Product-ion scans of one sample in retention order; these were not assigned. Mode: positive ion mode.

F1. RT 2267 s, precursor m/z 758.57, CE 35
very strong (>50%): m/z 600.56
strong (20-50%): m/z 601.64, 599.77
weak (<5%): m/z 712.41

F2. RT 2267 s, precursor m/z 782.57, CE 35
very strong (>50%): m/z 722.34
strong (20-50%): m/z 723.51
medium (5-20%): m/z 520.54, 598.52, 502.56, 599.64, 713.99
weak (<5%): m/z 501.90, 764.52

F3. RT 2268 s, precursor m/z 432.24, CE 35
very strong (>50%): m/z 387.10
medium (5-20%): m/z 369.27, 281.22
weak (<5%): m/z 351.28

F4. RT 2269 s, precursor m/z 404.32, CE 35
very strong (>50%): m/z 341.29
strong (20-50%): m/z 359.21
medium (5-20%): m/z 342.37, 358.36

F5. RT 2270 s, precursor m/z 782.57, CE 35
very strong (>50%): m/z 722.45
strong (20-50%): m/z 723.41, 502.38
medium (5-20%): m/z 598.50, 520.29, 599.54, 701.20
weak (<5%): m/z 735.59, 552.28

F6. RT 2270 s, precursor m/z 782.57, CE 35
very strong (>50%): m/z 503.42, 765.50, 671.82, 502.55, 724.46, 723.52, 520.48
strong (20-50%): m/z 505.32, 737.24, 469.59, 459.52, 329.41, 697.67, 609.30, 521.43, 679.50, 685.65, 715.01

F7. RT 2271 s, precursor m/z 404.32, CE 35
very strong (>50%): m/z 341.25
strong (20-50%): m/z 359.19
medium (5-20%): m/z 358.36

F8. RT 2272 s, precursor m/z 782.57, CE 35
very strong (>50%): m/z 722.44
strong (20-50%): m/z 598.56, 723.49
medium (5-20%): m/z 520.53, 597.78, 502.42, 599.56, 721.33
weak (<5%): m/z 735.81

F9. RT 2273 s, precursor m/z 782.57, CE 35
very strong (>50%): m/z 724.48, 502.51, 503.50, 521.41
strong (20-50%): m/z 720.12, 723.50, 737.17, 586.73, 520.66, 575.31, 698.06, 463.32, 566.70, 600.82
medium (5-20%): m/z 349.07, 739.54, 765.81, 718.22

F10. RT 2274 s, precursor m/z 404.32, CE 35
very strong (>50%): m/z 341.25
strong (20-50%): m/z 359.23
medium (5-20%): m/z 358.56, 342.27

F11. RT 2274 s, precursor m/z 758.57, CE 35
very strong (>50%): m/z 600.49
strong (20-50%): m/z 601.60
medium (5-20%): m/z 599.51
weak (<5%): m/z 712.44

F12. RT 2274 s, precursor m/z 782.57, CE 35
very strong (>50%): m/z 722.45, 723.40
strong (20-50%): m/z 721.80
medium (5-20%): m/z 598.52, 599.51, 502.53, 520.44

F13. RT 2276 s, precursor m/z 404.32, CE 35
very strong (>50%): m/z 341.28
strong (20-50%): m/z 359.23
medium (5-20%): m/z 358.39

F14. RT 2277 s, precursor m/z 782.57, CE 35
very strong (>50%): m/z 722.38
strong (20-50%): m/z 723.45, 502.47
medium (5-20%): m/z 599.30, 721.15, 598.10, 520.54, 719.28
weak (<5%): m/z 585.17

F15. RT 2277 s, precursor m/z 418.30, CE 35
very strong (>50%): m/z 355.24
strong (20-50%): m/z 337.35
medium (5-20%): m/z 373.11

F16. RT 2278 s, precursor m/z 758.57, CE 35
very strong (>50%): m/z 599.54
strong (20-50%): m/z 600.57
medium (5-20%): m/z 601.52, 711.25

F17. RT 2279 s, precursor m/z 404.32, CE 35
very strong (>50%): m/z 341.29
medium (5-20%): m/z 359.14

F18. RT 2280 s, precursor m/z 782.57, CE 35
very strong (>50%): m/z 724.67, 723.51, 503.34, 502.35
strong (20-50%): m/z 765.34, 520.33, 671.61, 529.51, 698.41, 521.58, 707.24, 737.09, 666.07, 325.39, 740.16
medium (5-20%): m/z 470.36, 422.82, 720.25

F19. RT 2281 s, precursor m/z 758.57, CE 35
very strong (>50%): m/z 599.54
strong (20-50%): m/z 600.59
medium (5-20%): m/z 601.64, 711.26

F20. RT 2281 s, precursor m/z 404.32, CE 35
very strong (>50%): m/z 341.28
medium (5-20%): m/z 359.29
weak (<5%): m/z 323.23, 358.55

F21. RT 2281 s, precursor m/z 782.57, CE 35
very strong (>50%): m/z 722.42
strong (20-50%): m/z 723.40, 502.43
medium (5-20%): m/z 598.62, 721.73, 520.31, 597.59, 719.39
weak (<5%): m/z 578.79, 584.83, 479.89, 465.22, 682.87

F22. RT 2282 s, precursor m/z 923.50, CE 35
very strong (>50%): m/z 725.11, 423.41, 581.38, 567.06
strong (20-50%): m/z 405.31, 599.38, 743.02
medium (5-20%): m/z 566.42, 585.00, 580.75, 441.33, 549.61
weak (<5%): m/z 548.98, 365.19, 760.59

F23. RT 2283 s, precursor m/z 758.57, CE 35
very strong (>50%): m/z 599.50
strong (20-50%): m/z 600.52
medium (5-20%): m/z 601.50
weak (<5%): m/z 711.27, 712.13

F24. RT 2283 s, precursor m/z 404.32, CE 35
very strong (>50%): m/z 341.25
medium (5-20%): m/z 359.30

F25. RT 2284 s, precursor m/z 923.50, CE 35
very strong (>50%): m/z 725.32, 423.38, 581.33, 567.03
strong (20-50%): m/z 599.37, 405.47
medium (5-20%): m/z 743.34, 549.13, 566.41, 441.39, 585.05, 724.63, 365.47
weak (<5%): m/z 742.37, 760.77

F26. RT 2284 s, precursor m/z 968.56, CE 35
very strong (>50%): m/z 868.70, 906.57
strong (20-50%): m/z 744.58, 630.68, 788.59, 868.06, 905.31, 869.50, 806.59, 335.32
medium (5-20%): m/z 789.41, 713.61, 726.32, 926.41, 854.51, 496.40, 805.93, 728.58

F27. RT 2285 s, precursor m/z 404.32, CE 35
very strong (>50%): m/z 341.29
strong (20-50%): m/z 359.08
weak (<5%): m/z 323.25

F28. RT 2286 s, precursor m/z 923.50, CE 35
very strong (>50%): m/z 423.35, 725.03, 581.36, 567.00
strong (20-50%): m/z 405.46, 742.98
medium (5-20%): m/z 599.36, 584.90, 549.13, 365.27

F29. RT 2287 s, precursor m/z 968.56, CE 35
very strong (>50%): m/z 868.60, 906.47
strong (20-50%): m/z 744.67, 629.58, 907.51, 630.52, 870.76, 883.33, 869.71
medium (5-20%): m/z 868.00, 780.41, 806.50, 926.68, 706.47, 930.13, 788.70, 880.58, 900.22

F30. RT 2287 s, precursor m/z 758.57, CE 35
very strong (>50%): m/z 599.50
strong (20-50%): m/z 600.48
medium (5-20%): m/z 601.52

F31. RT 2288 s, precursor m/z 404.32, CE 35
very strong (>50%): m/z 341.25
medium (5-20%): m/z 359.25

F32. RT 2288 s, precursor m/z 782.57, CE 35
very strong (>50%): m/z 722.34
strong (20-50%): m/z 723.44
medium (5-20%): m/z 520.39, 502.47, 598.54, 597.64
weak (<5%): m/z 737.05, 736.16

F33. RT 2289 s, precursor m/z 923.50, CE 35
very strong (>50%): m/z 725.27, 423.33, 581.32, 566.94
strong (20-50%): m/z 743.10, 599.35
medium (5-20%): m/z 405.31, 724.62, 441.41, 585.23, 549.14, 365.34, 904.50, 838.55
weak (<5%): m/z 837.72, 616.87

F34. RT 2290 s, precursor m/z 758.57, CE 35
very strong (>50%): m/z 599.55
strong (20-50%): m/z 600.55
medium (5-20%): m/z 601.50, 711.23

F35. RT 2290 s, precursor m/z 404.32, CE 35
very strong (>50%): m/z 341.25
medium (5-20%): m/z 359.31

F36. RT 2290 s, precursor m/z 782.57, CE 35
very strong (>50%): m/z 722.44, 723.39
strong (20-50%): m/z 520.44, 502.45
medium (5-20%): m/z 599.54, 598.68, 597.62, 565.54, 764.58, 738.49
weak (<5%): m/z 697.02

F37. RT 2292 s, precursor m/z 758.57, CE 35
very strong (>50%): m/z 599.52
strong (20-50%): m/z 600.56
medium (5-20%): m/z 601.54, 711.22, 712.30

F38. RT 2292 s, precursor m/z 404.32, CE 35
very strong (>50%): m/z 341.25
strong (20-50%): m/z 359.22

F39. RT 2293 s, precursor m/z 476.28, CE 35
very strong (>50%): m/z 335.28

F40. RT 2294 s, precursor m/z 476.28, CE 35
very strong (>50%): m/z 335.32
medium (5-20%): m/z 336.32
weak (<5%): m/z 458.27

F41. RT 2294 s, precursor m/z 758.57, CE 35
very strong (>50%): m/z 600.59
strong (20-50%): m/z 599.93, 601.59

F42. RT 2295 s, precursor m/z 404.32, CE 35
very strong (>50%): m/z 341.23
strong (20-50%): m/z 359.03
weak (<5%): m/z 323.32

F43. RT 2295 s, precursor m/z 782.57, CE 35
very strong (>50%): m/z 722.46
strong (20-50%): m/z 723.51
medium (5-20%): m/z 502.56, 598.50, 520.35, 763.49
weak (<5%): m/z 597.62

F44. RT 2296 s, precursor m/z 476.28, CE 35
very strong (>50%): m/z 335.35
medium (5-20%): m/z 336.35

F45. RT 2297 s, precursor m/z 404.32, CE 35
very strong (>50%): m/z 341.23
strong (20-50%): m/z 359.10

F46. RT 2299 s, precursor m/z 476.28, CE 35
very strong (>50%): m/z 335.35
medium (5-20%): m/z 336.46
weak (<5%): m/z 458.21

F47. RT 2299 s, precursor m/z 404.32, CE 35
very strong (>50%): m/z 341.27
medium (5-20%): m/z 359.16
weak (<5%): m/z 323.29

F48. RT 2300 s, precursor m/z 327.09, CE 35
very strong (>50%): m/z 297.19
strong (20-50%): m/z 269.18, 312.13
medium (5-20%): m/z 271.17, 298.23, 309.29, 311.17, 241.17, 283.24, 299.19, 270.18
weak (<5%): m/z 268.50, 282.19

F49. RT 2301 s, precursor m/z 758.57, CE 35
very strong (>50%): m/z 599.48
strong (20-50%): m/z 600.50
medium (5-20%): m/z 601.55
weak (<5%): m/z 711.48

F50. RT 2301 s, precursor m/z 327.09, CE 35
very strong (>50%): m/z 297.21
strong (20-50%): m/z 269.21, 312.17
medium (5-20%): m/z 271.13, 298.15, 309.29, 241.13, 311.20, 283.19, 299.18, 282.08
weak (<5%): m/z 327.17

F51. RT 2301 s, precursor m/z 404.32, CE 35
very strong (>50%): m/z 341.22
medium (5-20%): m/z 359.16

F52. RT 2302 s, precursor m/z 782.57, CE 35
very strong (>50%): m/z 722.31
strong (20-50%): m/z 723.45
medium (5-20%): m/z 598.48, 520.46, 764.41, 502.56, 599.52

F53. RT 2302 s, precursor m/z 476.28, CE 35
very strong (>50%): m/z 335.36
medium (5-20%): m/z 458.18

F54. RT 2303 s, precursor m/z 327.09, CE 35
very strong (>50%): m/z 297.19
strong (20-50%): m/z 269.16, 312.21
medium (5-20%): m/z 271.20, 309.25, 298.21, 311.32, 241.13, 282.11, 283.26, 270.19
weak (<5%): m/z 299.28, 327.24

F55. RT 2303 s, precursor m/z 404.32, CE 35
very strong (>50%): m/z 341.28
strong (20-50%): m/z 359.06
weak (<5%): m/z 323.30

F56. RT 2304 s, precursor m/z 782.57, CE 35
very strong (>50%): m/z 722.49
strong (20-50%): m/z 723.52, 598.59
medium (5-20%): m/z 520.48, 502.50, 721.61, 599.62
weak (<5%): m/z 597.53

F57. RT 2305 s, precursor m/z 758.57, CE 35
very strong (>50%): m/z 599.53
strong (20-50%): m/z 600.56
medium (5-20%): m/z 711.21, 601.51
weak (<5%): m/z 712.24

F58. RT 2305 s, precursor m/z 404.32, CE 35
very strong (>50%): m/z 341.30
medium (5-20%): m/z 359.20
weak (<5%): m/z 323.23, 358.55

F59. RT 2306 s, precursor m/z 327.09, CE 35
very strong (>50%): m/z 297.19
strong (20-50%): m/z 269.24, 312.19
medium (5-20%): m/z 271.18, 309.34, 298.16, 241.11, 311.20, 299.11, 283.12, 308.60
weak (<5%): m/z 327.09, 282.12, 270.21, 268.25

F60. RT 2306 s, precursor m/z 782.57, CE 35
very strong (>50%): m/z 722.45
strong (20-50%): m/z 502.42, 723.58
medium (5-20%): m/z 520.35, 598.68, 721.62, 599.61
weak (<5%): m/z 714.74

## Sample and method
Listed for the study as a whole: Medicago truncatula, blank sample
Mass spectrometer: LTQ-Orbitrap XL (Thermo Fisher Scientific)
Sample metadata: tissue: shoot; treatment: Unlabeled; cultivar: Jemalong A17; organism: Medicago truncatula
Project: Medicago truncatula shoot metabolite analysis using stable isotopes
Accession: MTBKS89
